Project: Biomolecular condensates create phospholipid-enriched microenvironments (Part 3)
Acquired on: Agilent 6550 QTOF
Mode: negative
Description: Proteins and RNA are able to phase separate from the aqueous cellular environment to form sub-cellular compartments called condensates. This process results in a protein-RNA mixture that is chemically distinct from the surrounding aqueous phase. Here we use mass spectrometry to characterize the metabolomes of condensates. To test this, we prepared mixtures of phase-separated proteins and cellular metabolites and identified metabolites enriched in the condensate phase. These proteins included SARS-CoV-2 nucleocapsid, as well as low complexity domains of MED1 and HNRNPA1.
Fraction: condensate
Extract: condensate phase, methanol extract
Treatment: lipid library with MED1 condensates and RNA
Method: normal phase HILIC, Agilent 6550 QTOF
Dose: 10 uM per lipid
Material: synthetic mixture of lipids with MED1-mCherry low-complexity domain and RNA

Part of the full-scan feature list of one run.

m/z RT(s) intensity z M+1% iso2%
353.196 1552 6.7e3 - - -
438.977 1552 4.8e3 - - -
265.108 1553 5.6e4 1 17 -
229.012 1553 5.6e4 - - -
249.149 1553 5.6e4 - - -
655.420 1553 5.5e4 1 44 -
407.148 1553 4.4e4 1 20 -
142.976 1553 3.8e4 - - -
548.898 1553 3.7e4 - - -
252.134 1553 3.6e4 - - -
204.126 1553 3.5e4 - - -
418.031 1553 3.2e4 1 22 -
646.875 1553 3.1e4 - - -
283.058 1553 2.9e4 - - -
395.243 1553 2.9e4 - - -
237.148 1553 2.9e4 1 19 -
369.192 1553 2.7e4 1 23 -
263.164 1553 2.6e4 - - -
179.072 1553 2.6e4 - - -
181.087 1553 2.5e4 - - -
209.082 1553 2.4e4 - - -
194.090 1553 2.4e4 - - -
219.103 1553 2.3e4 1 22 -
347.127 1553 2.3e4 - - -
452.920 1553 2.2e4 - - -
337.106 1553 2.2e4 - - -
391.155 1553 2.1e4 - - -
228.135 1553 2.0e4 - - -
145.098 1553 1.9e4 - - -
243.076 1553 1.8e4 - - -
744.852 1553 1.8e4 - - -
235.098 1553 1.7e4 - - -
238.995 1553 1.6e4 - - -
61.017 1553 1.6e4 - - -
367.176 1553 1.5e4 - - -
339.181 1553 1.5e4 - - -
550.896 1553 1.5e4 - - -
197.081 1553 1.5e4 - - -
648.873 1553 1.4e4 - - -
336.972 1553 1.4e4 - - -
421.163 1553 1.3e4 - - -
151.076 1553 1.3e4 - - -
198.041 1553 1.3e4 - - -
235.133 1553 1.2e4 - - -
270.142 1553 1.2e4 - - -
249.113 1553 1.1e4 - - -
266.149 1553 1.1e4 - - -
434.948 1553 1.1e4 - - -
213.036 1553 1.1e4 - - -
299.150 1553 1.0e4 - - -
341.196 1553 9.8e3 - - -
335.127 1553 9.3e3 - - -
321.114 1553 9.2e3 - - -
267.123 1553 9.1e3 - - -
698.882 1553 9.0e3 - - -
213.113 1553 8.8e3 - - -
653.404 1553 8.7e3 - - -
285.170 1553 8.4e3 - - -
167.035 1553 8.4e3 - - -
532.924 1553 8.4e3 - - -
165.092 1553 8.4e3 - - -
375.162 1553 8.2e3 - - -
166.063 1553 7.8e3 - - -
280.161 1553 7.3e3 - - -
282.106 1553 6.8e3 - - -
630.901 1553 6.2e3 - - -
267.158 1553 5.9e3 - - -
315.138 1553 5.8e3 - - -
284.158 1553 4.8e3 - - -
440.993 1553 4.8e3 - - -
183.139 1553 4.7e3 - - -
289.179 1553 4.3e3 - - -
177.092 1553 4.1e3 - - -
404.950 1554 4.5e4 - - -
478.988 1554 2.6e4 - - -
502.927 1554 2.4e4 - - -
265.180 1554 1.9e4 - - -
167.071 1554 1.8e4 - - -
281.155 1554 1.7e4 - - -
600.904 1554 1.6e4 - - -
576.965 1554 1.4e4 - - -
283.119 1554 1.2e4 - - -
225.078 1554 1.2e4 - - -
351.181 1554 1.1e4 - - -
279.160 1554 1.1e4 - - -
406.951 1554 1.1e4 - - -
271.033 1554 1.1e4 - - -
168.030 1554 1.0e4 - - -
211.098 1554 9.9e3 - - -
674.941 1554 9.8e3 - - -
368.215 1554 9.7e3 - - -
226.146 1554 9.5e3 - - -
796.858 1554 9.2e3 - - -
295.180 1554 9.0e3 - - -
263.128 1554 8.5e3 - - -
313.165 1554 8.4e3 - - -
136.016 1554 8.0e3 - - -
327.181 1554 7.5e3 - - -
341.161 1554 7.0e3 - - -
138.020 1554 6.9e3 - - -
